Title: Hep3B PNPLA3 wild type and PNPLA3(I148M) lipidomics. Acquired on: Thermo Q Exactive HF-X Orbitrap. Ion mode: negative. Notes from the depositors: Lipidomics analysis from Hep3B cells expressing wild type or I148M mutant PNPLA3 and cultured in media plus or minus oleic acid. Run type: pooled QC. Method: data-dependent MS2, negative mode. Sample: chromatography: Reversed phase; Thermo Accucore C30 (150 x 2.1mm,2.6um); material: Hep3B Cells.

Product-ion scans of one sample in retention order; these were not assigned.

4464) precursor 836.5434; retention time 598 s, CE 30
m/z 61.978/23|62.061/36|69.093/27|149.889/28|197.766/26|239.093/26|302.836/100|307.899/33|327.234/27|421.079/27|503.451/26|515.763/25|563.625/32|577.377/34|701.602/36|704.602/28|744.763/27.

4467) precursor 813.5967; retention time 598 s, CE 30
m/z 62.988/16|68.995/32|76.933/15|112.985/100|302.832/73|326.995/19|346.159/19|465.660/19.

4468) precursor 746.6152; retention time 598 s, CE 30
m/z 76.111/42|125.083/42|166.801/45|177.819/45|188.119/39|253.217/68|257.823/42|281.249/55|302.821/96|302.840/100|467.804/45|469.319/44|702.432/73.

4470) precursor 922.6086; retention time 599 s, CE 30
m/z 264.197/21|281.317/24|302.836/100|501.576/25|573.671/26|702.027/40|753.882/24.

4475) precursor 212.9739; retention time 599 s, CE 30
m/z 118.923/10|166.993/5|168.989/100.

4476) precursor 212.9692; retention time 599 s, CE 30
m/z 62.065/5|118.923/7|168.989/100.

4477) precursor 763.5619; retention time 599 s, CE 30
m/z 62.063/50|89.860/37|168.042/72|203.205/37|215.276/39|302.819/100|302.841/83|330.251/43|380.193/47|455.093/37|481.062/40|570.969/38|701.699/41|739.080/41.

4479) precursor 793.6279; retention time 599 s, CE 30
m/z 62.060/40|68.965/32|112.985/46|171.820/36|302.824/100|302.842/67|316.253/37|550.765/39|662.244/37|701.418/75.

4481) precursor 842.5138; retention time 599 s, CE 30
m/z 62.071/28|79.067/22|103.880/20|112.984/36|123.946/22|177.963/21|302.830/100|315.746/21|399.842/24|427.406/23|462.826/22|492.395/21|519.158/23|738.914/26.

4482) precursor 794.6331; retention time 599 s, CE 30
m/z 56.943/83|88.860/81|157.030/79|161.806/82|164.034/90|227.082/81|267.185/95|508.511/89|594.175/100.

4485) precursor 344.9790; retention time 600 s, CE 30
m/z 129.127/43|132.013/43|135.033/41|280.983/100|283.075/45|310.891/41.

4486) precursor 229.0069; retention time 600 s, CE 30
m/z 68.995/9|102.874/4|105.033/4|112.984/100|132.991/7|182.988/29|215.016/14|219.179/4.
